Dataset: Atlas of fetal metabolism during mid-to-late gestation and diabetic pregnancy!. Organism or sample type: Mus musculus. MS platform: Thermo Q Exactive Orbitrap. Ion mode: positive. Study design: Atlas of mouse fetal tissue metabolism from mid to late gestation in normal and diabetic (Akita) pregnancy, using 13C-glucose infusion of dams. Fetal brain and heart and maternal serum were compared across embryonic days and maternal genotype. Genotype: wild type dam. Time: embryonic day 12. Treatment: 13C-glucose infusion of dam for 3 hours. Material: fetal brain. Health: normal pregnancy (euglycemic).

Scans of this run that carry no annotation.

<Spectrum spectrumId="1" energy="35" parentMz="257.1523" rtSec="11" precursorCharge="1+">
<masses>212.095</masses>
<heights>1000</heights>
</Spectrum>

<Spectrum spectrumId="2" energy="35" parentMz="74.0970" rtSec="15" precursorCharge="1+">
<masses>56.050 60.070 74.097</masses>
<heights>13 12 1000</heights>
</Spectrum>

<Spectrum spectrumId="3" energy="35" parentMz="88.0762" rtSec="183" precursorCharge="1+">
<masses>51.546 55.279 55.570 56.882 58.066 72.081 75.711 78.749</masses>
<heights>104 112 116 103 120 1000 107 109</heights>
</Spectrum>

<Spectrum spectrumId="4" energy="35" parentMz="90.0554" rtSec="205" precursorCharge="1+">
<masses>50.055 50.496 72.081 72.430</masses>
<heights>134 117 1000 177</heights>
</Spectrum>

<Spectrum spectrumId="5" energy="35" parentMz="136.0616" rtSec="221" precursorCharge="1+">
<masses>119.035 136.062</masses>
<heights>8 1000</heights>
</Spectrum>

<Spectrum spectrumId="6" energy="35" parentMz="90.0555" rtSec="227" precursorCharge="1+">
<masses>68.890 72.081 90.056</masses>
<heights>113 1000 197</heights>
</Spectrum>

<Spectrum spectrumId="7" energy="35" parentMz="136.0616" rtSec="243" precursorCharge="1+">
<masses>119.035 136.062</masses>
<heights>8 1000</heights>
</Spectrum>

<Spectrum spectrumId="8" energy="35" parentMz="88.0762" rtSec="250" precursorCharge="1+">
<masses>52.150 53.487 63.907 64.807 72.081 77.805</masses>
<heights>99 118 103 101 1000 104</heights>
</Spectrum>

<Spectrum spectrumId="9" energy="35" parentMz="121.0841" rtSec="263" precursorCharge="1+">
<masses>89.079 89.105 100.025 118.035</masses>
<heights>138 139 1000 701</heights>
</Spectrum>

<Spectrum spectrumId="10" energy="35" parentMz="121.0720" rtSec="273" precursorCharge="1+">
<masses>61.040</masses>
<heights>1000</heights>
</Spectrum>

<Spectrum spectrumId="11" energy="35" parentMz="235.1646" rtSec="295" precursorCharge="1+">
<masses>118.086</masses>
<heights>1000</heights>
</Spectrum>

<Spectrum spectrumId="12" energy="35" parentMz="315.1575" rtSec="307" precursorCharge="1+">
<masses>212.095</masses>
<heights>1000</heights>
</Spectrum>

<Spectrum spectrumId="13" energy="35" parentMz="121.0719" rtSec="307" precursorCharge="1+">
<masses>61.040</masses>
<heights>1000</heights>
</Spectrum>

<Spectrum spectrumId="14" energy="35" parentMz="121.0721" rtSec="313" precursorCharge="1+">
<masses>51.050 58.654 69.317 91.288 100.025 118.035</masses>
<heights>113 116 110 189 929 1000</heights>
</Spectrum>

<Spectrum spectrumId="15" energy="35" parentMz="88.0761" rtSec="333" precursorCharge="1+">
<masses>51.919 61.092 70.066 72.081</masses>
<heights>125 128 175 1000</heights>
</Spectrum>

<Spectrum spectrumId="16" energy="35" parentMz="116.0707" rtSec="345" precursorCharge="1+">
<masses>70.066 116.071</masses>
<heights>1000 444</heights>
</Spectrum>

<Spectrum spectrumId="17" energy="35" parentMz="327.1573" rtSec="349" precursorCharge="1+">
<masses>212.095</masses>
<heights>1000</heights>
</Spectrum>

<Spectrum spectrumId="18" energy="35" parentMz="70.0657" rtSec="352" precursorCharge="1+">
<masses>68.050 70.066</masses>
<heights>14 1000</heights>
</Spectrum>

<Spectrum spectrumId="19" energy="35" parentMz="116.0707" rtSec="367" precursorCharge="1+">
<masses>70.066 116.071</masses>
<heights>1000 475</heights>
</Spectrum>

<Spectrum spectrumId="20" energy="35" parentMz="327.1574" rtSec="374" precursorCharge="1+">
<masses>212.095</masses>
<heights>1000</heights>
</Spectrum>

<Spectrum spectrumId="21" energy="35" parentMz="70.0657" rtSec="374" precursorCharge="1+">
<masses>68.050 70.066</masses>
<heights>12 1000</heights>
</Spectrum>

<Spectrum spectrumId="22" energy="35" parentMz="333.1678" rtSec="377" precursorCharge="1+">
<masses>212.095</masses>
<heights>1000</heights>
</Spectrum>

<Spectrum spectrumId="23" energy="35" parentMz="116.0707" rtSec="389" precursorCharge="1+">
<masses>70.066 116.071</masses>
<heights>1000 475</heights>
</Spectrum>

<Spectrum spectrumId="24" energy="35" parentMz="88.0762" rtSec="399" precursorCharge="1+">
<masses>59.864 63.960 71.801 72.081 79.166 83.131</masses>
<heights>89 94 98 1000 94 110</heights>
</Spectrum>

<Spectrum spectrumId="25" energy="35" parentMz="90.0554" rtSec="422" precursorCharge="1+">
<masses>71.596 72.081 90.055</masses>
<heights>37 297 1000</heights>
</Spectrum>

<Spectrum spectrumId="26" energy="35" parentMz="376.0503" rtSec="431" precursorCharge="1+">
<masses>126.022</masses>
<heights>1000</heights>
</Spectrum>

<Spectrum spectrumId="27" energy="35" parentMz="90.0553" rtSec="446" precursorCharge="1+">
<masses>64.886 65.094 72.082 90.055</masses>
<heights>51 51 120 1000</heights>
</Spectrum>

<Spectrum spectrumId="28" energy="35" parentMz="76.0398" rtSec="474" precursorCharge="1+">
<masses>76.040</masses>
<heights>1000</heights>
</Spectrum>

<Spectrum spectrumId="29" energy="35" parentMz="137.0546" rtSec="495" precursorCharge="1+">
<masses>56.966 63.108 75.422 101.522 111.056</masses>
<heights>1000 89 107 120 130</heights>
</Spectrum>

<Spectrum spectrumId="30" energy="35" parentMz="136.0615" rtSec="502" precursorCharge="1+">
<masses>74.024 75.028 76.031 81.923 89.043 90.047 118.041 136.062</masses>
<heights>1000 273 919 55 896 983 329 592</heights>
</Spectrum>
